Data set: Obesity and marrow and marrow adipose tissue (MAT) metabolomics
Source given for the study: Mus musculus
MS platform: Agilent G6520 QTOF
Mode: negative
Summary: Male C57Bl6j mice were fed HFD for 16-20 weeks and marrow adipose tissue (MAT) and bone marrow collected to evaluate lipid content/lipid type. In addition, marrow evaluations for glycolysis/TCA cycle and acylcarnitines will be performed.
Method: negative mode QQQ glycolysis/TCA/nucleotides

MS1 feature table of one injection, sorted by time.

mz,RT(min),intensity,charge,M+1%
539.259,2.15,3.8e2,-,-
517.217,2.17,9.2e2,-,-
571.260,2.17,6.2e2,-,-
635.279,2.17,5.9e2,-,-
401.163,2.17,5.9e2,-,-
289.053,2.17,5.9e2,-,-
651.287,2.17,5.1e2,-,-
707.321,2.17,3.9e2,-,-
505.211,2.18,7.5e2,-,-
429.184,2.18,5.4e2,-,-
357.123,2.18,4.3e2,-,-
673.321,2.18,3.9e2,-,-
621.316,2.20,1.0e3,-,-
521.226,2.20,5.2e2,-,-
473.189,2.20,4.7e2,-,-
495.209,2.20,3.7e2,-,-
116.928,2.21,6.2e2,-,-
505.227,2.21,5.8e2,-,-
315.124,2.21,5.6e2,-,-
587.258,2.21,4.3e2,-,-
595.284,2.21,4.3e2,-,-
593.254,2.23,1.1e3,-,-
591.254,2.23,9.8e2,-,-
531.220,2.23,7.6e2,-,-
577.254,2.23,6.7e2,-,-
459.192,2.23,6.3e2,-,-
579.259,2.23,5.4e2,-,-
723.320,2.23,5.4e2,-,-
565.265,2.23,4.0e2,-,-
661.294,2.23,3.1e2,-,-
535.230,2.25,7.1e2,-,-
393.101,2.25,4.7e2,-,-
627.291,2.25,3.0e2,-,-
487.288,2.30,9.5e2,-,-
258.921,2.30,5.5e2,-,-
489.275,2.30,5.1e2,-,-
197.808,2.30,5.1e2,-,-
194.907,2.30,4.1e2,-,-
376.135,2.30,4.0e2,-,-
210.932,2.31,5.2e2,-,-
